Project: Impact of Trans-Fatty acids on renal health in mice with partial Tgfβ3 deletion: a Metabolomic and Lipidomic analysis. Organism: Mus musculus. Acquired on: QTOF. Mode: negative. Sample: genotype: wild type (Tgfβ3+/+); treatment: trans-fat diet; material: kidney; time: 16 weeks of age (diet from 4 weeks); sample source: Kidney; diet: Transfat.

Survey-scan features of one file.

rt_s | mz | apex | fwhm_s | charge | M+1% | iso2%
1965 | 162.982 | 3.4e3 | 13 | - | - | -
1966 | 347.093 | 7.7e3 | 8 | 1 | 26 | -
1966 | 194.988 | 3.9e3 | 24 | - | - | -
1966 | 466.036 | 3.8e3 | 8 | 1 | 30 | -
1966 | 290.091 | 3.4e3 | 8 | - | - | -
1967 | 217.861 | 5.0e3 | 15 | - | - | -
1967 | 173.871 | 4.1e3 | 13 | - | - | -
1968 | 352.854 | 7.8e3 | 12 | 1 | 14 | -
1968 | 307.856 | 7.7e3 | 14 | 1 | 14 | 15
1968 | 338.871 | 7.3e3 | 12 | - | - | -
1968 | 126.881 | 6.9e3 | 11 | - | - | -
1968 | 128.878 | 4.7e3 | 12 | - | - | -
1968 | 99.926 | 3.9e3 | 18 | - | - | -
1968 | 262.859 | 3.4e3 | 11 | - | - | -
1968 | 206.973 | 3.4e3 | 12 | - | - | -
1969 | 125.873 | 1.6e4 | 10 | - | - | -
1969 | 127.870 | 1.1e4 | 9 | - | - | -
1969 | 383.982 | 7.5e3 | 8 | 1 | 34 | 16
1969 | 420.841 | 3.7e3 | 13 | - | - | -
1969 | 218.868 | 3.7e3 | 13 | - | - | -
1970 | 96.960 | 5.7e3 | 13 | - | - | -
1970 | 142.993 | 4.3e3 | 48 | - | - | -
1973 | 112.986 | 1.5e4 | 818 | - | - | -
1976 | 431.976 | 3.4e3 | 45 | - | - | -
1978 | 146.923 | 7.6e3 | 8 | - | - | -
1982 | 396.892 | 4.4e3 | 33 | - | - | -
1984 | 130.940 | 4.2e3 | 80 | - | - | -
1985 | 340.857 | 7.2e3 | 39 | - | - | -
1985 | 328.903 | 4.4e3 | 34 | - | - | -
1986 | 192.929 | 6.6e3 | 39 | 1 | 12 | -
1988 | 102.934 | 2.8e4 | 39 | - | - | -
1988 | 148.918 | 3.6e3 | 37 | - | - | -
1989 | 342.855 | 3.9e3 | 35 | - | - | -
1990 | 1033.990 | 3.4e5 | 797 | - | - | -
1990 | 104.929 | 1.2e4 | 40 | - | - | -
1991 | 494.969 | 3.9e3 | 47 | - | - | -
1992 | 194.924 | 3.5e3 | 38 | - | - | -
1996 | 160.893 | 6.6e3 | 95 | - | - | -
1998 | 164.895 | 3.9e3 | 40 | - | - | -
1999 | 162.893 | 1.0e4 | 40 | - | - | -
1999 | 161.894 | 4.0e3 | 91 | - | - | -
2000 | 186.934 | 3.6e3 | 94 | - | - | -
2001 | 1034.991 | 6.1e4 | 742 | - | - | -
2003 | 156.895 | 6.0e3 | 94 | - | - | -
2004 | 1035.992 | 9.6e3 | 772 | - | - | -
2005 | 159.894 | 6.0e3 | 41 | - | - | -
2005 | 203.973 | 3.8e3 | 27 | - | - | -
2006 | 338.862 | 7.4e3 | 33 | - | - | -
2006 | 189.932 | 7.1e3 | 36 | - | - | -
2006 | 204.940 | 6.9e3 | 37 | - | - | -
2006 | 144.897 | 6.3e3 | 38 | - | - | -
2006 | 201.941 | 4.9e3 | 36 | - | - | -
2006 | 145.896 | 4.2e3 | 41 | - | - | -
2006 | 176.909 | 4.0e3 | 34 | - | - | -
2006 | 158.893 | 3.9e3 | 96 | - | - | -
2006 | 148.901 | 3.6e3 | 39 | - | - | -
2006 | 349.904 | 3.5e3 | 20 | 1 | 27 | -
2007 | 146.898 | 7.7e3 | 38 | - | - | -
2007 | 143.898 | 6.0e3 | 37 | - | - | -
2007 | 202.939 | 5.9e3 | 38 | - | - | -
2007 | 140.900 | 4.9e3 | 38 | - | - | -
2007 | 142.896 | 4.3e3 | 37 | - | - | -
2007 | 198.942 | 4.1e3 | 39 | - | - | -
2007 | 481.856 | 3.5e3 | 9 | 1 | 29 | 74
2008 | 336.860 | 1.2e4 | 11 | - | - | -
2008 | 324.882 | 6.4e3 | 31 | - | - | -
2008 | 335.862 | 6.0e3 | 11 | - | - | -
2008 | 142.944 | 5.4e3 | 47 | - | - | -
2008 | 207.968 | 5.3e3 | 152 | - | - | -
2008 | 177.957 | 4.8e3 | 623 | - | - | -
2008 | 131.951 | 4.5e3 | 753 | - | - | -
2008 | 187.942 | 3.7e3 | 29 | - | - | -
2009 | 102.949 | 6.6e4 | 568 | 1 | 4 | -
2009 | 146.938 | 6.5e4 | 589 | 1 | 6 | -
2009 | 320.886 | 3.5e4 | 9 | 1 | 11 | 28
2009 | 58.959 | 1.8e4 | 566 | - | - | -
2009 | 114.989 | 1.2e4 | 12 | - | - | -
2009 | 319.889 | 7.6e3 | 8 | - | - | -
2009 | 159.982 | 5.1e3 | 639 | - | - | -
2009 | 450.845 | 4.1e3 | 8 | - | - | -
2009 | 231.931 | 3.7e3 | 23 | - | - | -
2009 | 434.870 | 3.3e3 | 7 | - | - | -
2010 | 174.956 | 7.9e4 | 8 | 1 | 4 | -
2010 | 130.966 | 4.2e4 | 8 | 1 | 3 | -
2010 | 304.913 | 2.5e4 | 8 | 1 | 13 | 13
2010 | 221.947 | 2.5e4 | 740 | 1 | 9 | -
2010 | 158.979 | 1.5e4 | 15 | - | - | -
2010 | 134.865 | 1.4e4 | 14 | - | - | -
2010 | 288.937 | 1.1e4 | 8 | 1 | 24 | 25
2010 | 894.942 | 9.9e3 | 58 | 1 | 23 | -
2010 | 100.953 | 5.5e3 | 16 | - | - | -
2010 | 466.822 | 5.2e3 | 8 | 1 | 37 | -
2010 | 144.944 | 4.4e3 | 16 | - | - | -
2010 | 276.897 | 4.1e3 | 8 | - | - | -
2011 | 982.990 | 1.4e4 | 19 | 1 | 20 | -
2011 | 132.959 | 9.1e3 | 750 | - | - | -
2011 | 180.900 | 7.7e3 | 16 | - | - | -
2011 | 135.903 | 7.6e3 | 14 | - | - | -
2011 | 830.947 | 3.9e3 | 62 | - | - | -
2011 | 163.927 | 3.3e3 | 16 | - | - | -
2012 | 91.912 | 2.0e4 | 15 | - | - | -
2012 | 217.861 | 1.4e4 | 7 | - | - | -
2012 | 92.920 | 1.3e4 | 14 | - | - | -
2012 | 136.910 | 1.2e4 | 14 | - | - | -
2012 | 338.873 | 1.2e4 | 6 | 1 | 16 | -
2012 | 132.868 | 1.0e4 | 14 | - | - | -
2012 | 944.938 | 8.9e3 | 59 | 1 | 23 | -
2012 | 437.814 | 6.3e3 | 6 | - | - | -
2012 | 780.950 | 6.0e3 | 66 | - | - | -
2012 | 90.905 | 5.7e3 | 15 | - | - | -
2012 | 191.948 | 5.6e3 | 9 | - | - | -
2012 | 263.866 | 5.0e3 | 6 | - | - | -
2012 | 94.917 | 4.6e3 | 15 | - | - | -
2012 | 138.906 | 4.0e3 | 15 | - | - | -
2012 | 310.859 | 3.7e3 | 9 | - | - | -
2012 | 453.788 | 3.7e3 | 7 | 1 | 28 | -
2012 | 880.943 | 3.6e3 | 62 | - | - | -
2013 | 307.856 | 1.8e4 | 6 | 1 | 13 | 13
2013 | 173.871 | 1.1e4 | 38 | - | - | -
2013 | 228.991 | 1.1e4 | 6 | - | - | -
2013 | 129.881 | 8.2e3 | 36 | - | - | -
2013 | 93.910 | 7.7e3 | 13 | - | - | -
2013 | 136.863 | 4.9e3 | 15 | - | - | -
2014 | 230.986 | 7.3e4 | 6 | 1 | 5 | -
2014 | 130.993 | 6.2e4 | 6 | 1 | 3 | -
2014 | 180.989 | 5.7e4 | 7 | 1 | 5 | -
2014 | 280.983 | 4.7e4 | 7 | 1 | 7 | -
2014 | 330.980 | 4.5e4 | 8 | - | - | -
2014 | 380.977 | 3.8e4 | 11 | 1 | 10 | -
2014 | 430.973 | 3.4e4 | 56 | - | - | -
2014 | 98.955 | 1.3e4 | 14 | - | - | -
2014 | 278.987 | 7.4e3 | 6 | - | - | -
2014 | 544.966 | 7.1e3 | 55 | - | - | -
2014 | 172.991 | 5.7e3 | 6 | - | - | -
2014 | 328.982 | 3.7e3 | 6 | - | - | -
2014 | 194.989 | 3.7e3 | 9 | - | - | -
2015 | 480.970 | 3.2e4 | 56 | 1 | 10 | -
2015 | 530.967 | 2.8e4 | 56 | 1 | 11 | -
2015 | 580.964 | 2.6e4 | 55 | 1 | 13 | -
2015 | 156.996 | 2.2e4 | 7 | 1 | 6 | -
2015 | 630.960 | 1.9e4 | 56 | 1 | 14 | -
2015 | 694.956 | 1.8e4 | 56 | 1 | 15 | -
2015 | 265.148 | 1.7e4 | 16 | 1 | 13 | 6
2015 | 311.169 | 1.7e4 | 13 | 1 | 17 | -
2015 | 644.959 | 1.5e4 | 56 | 1 | 16 | -
2015 | 680.957 | 1.5e4 | 58 | 1 | 16 | -
2015 | 594.963 | 1.1e4 | 56 | 1 | 15 | -
2015 | 293.180 | 6.6e3 | 13 | 1 | 23 | -
2015 | 144.871 | 5.9e3 | 5 | - | - | -
2015 | 238.858 | 5.2e3 | 5 | - | - | -
2015 | 297.153 | 4.4e3 | 15 | - | - | -
2015 | 353.202 | 3.8e3 | 16 | - | - | -
2016 | 125.873 | 1.2e5 | 5 | - | - | -
2016 | 127.870 | 8.1e4 | 5 | - | - | -
2016 | 160.842 | 5.0e4 | 5 | - | - | -
2016 | 162.839 | 4.8e4 | 4 | 1 | 5 | 31
2016 | 325.185 | 3.4e4 | 12 | 1 | 19 | 6
2016 | 126.881 | 1.9e4 | 9 | - | - | -
2016 | 744.953 | 1.8e4 | 57 | - | - | -
2016 | 129.868 | 1.4e4 | 5 | - | - | -
2016 | 197.808 | 1.4e4 | 4 | - | - | -
2016 | 141.868 | 1.3e4 | 5 | - | - | -
2016 | 128.878 | 1.2e4 | 9 | - | - | -
2016 | 289.906 | 1.1e4 | 5 | 1 | 17 | 75
2016 | 215.886 | 9.0e3 | 5 | - | - | -
2016 | 143.865 | 8.9e3 | 5 | - | - | -
2016 | 180.917 | 8.6e3 | 8 | - | - | -
2016 | 200.863 | 8.5e3 | 5 | - | - | -
2016 | 339.200 | 8.3e3 | 11 | 1 | 24 | -
2016 | 123.878 | 7.9e3 | 5 | - | - | -
2016 | 363.925 | 7.8e3 | 5 | - | - | -
2016 | 122.894 | 7.5e3 | 7 | - | - | -
2016 | 217.882 | 7.2e3 | 4 | - | - | -
2016 | 225.916 | 6.8e3 | 13 | - | - | -
2016 | 309.174 | 6.0e3 | 14 | - | - | -
2016 | 365.922 | 5.9e3 | 5 | - | - | -
2016 | 202.860 | 5.6e3 | 5 | - | - | -
2016 | 216.894 | 4.9e3 | 5 | - | - | -
2016 | 183.923 | 4.9e3 | 8 | - | - | -
2016 | 170.871 | 4.6e3 | 9 | - | - | -
2016 | 233.861 | 4.0e3 | 5 | - | - | -
2016 | 166.866 | 3.9e3 | 6 | - | - | -
2016 | 172.866 | 3.9e3 | 25 | - | - | -
2016 | 207.834 | 3.7e3 | 6 | - | - | -
2016 | 146.869 | 3.6e3 | 4 | - | - | -
2016 | 256.935 | 3.5e3 | 10 | 1 | 30 | -
2016 | 187.862 | 3.5e3 | 4 | - | - | -
2017 | 373.954 | 1.5e4 | 10 | 1 | 28 | 48
2017 | 181.926 | 1.3e4 | 8 | - | - | -
2017 | 730.954 | 9.0e3 | 63 | - | - | -
2017 | 254.937 | 8.5e3 | 10 | - | - | -
2017 | 299.935 | 8.1e3 | 10 | 1 | 20 | 47
2017 | 99.926 | 6.9e3 | 35 | - | - | -
2017 | 328.956 | 5.5e3 | 10 | 1 | 28 | -
2022 | 123.005 | 3.4e3 | 87 | - | - | -
2023 | 174.878 | 6.6e3 | 79 | - | - | -
2024 | 116.929 | 5.3e3 | 59 | - | - | -
2025 | 110.985 | 1.2e4 | 149 | - | - | -
2025 | 130.889 | 4.6e3 | 79 | - | - | -
2026 | 218.869 | 7.3e3 | 80 | - | - | -
2026 | 166.995 | 4.2e3 | 91 | - | - | -
2028 | 136.984 | 4.0e4 | 155 | - | - | -
2028 | 352.856 | 1.6e4 | 75 | 1 | 12 | -
2029 | 108.989 | 5.1e3 | 136 | - | - | -
2030 | 154.975 | 1.2e4 | 213 | - | - | -
2032 | 92.994 | 1.6e4 | 134 | - | - | -
2032 | 235.944 | 1.5e4 | 139 | - | - | -
2035 | 262.859 | 6.1e3 | 83 | - | - | -
2036 | 147.965 | 9.1e3 | 116 | - | - | -
2037 | 236.952 | 5.1e3 | 67 | - | - | -
2038 | 191.955 | 7.1e3 | 112 | - | - | -
2045 | 154.991 | 4.3e3 | 25 | - | - | -
2065 | 480.970 | 4.5e3 | 43 | - | - | -
2066 | 235.925 | 3.7e3 | 18 | - | - | -
2070 | 530.967 | 3.7e3 | 43 | - | - | -
2072 | 281.968 | 4.3e3 | 143 | - | - | -
2073 | 248.081 | 3.5e3 | 77 | - | - | -
2393 | 213.056 | 5.8e3 | 8 | 1 | 16 | -
2394 | 121.029 | 4.0e3 | 8 | - | - | -
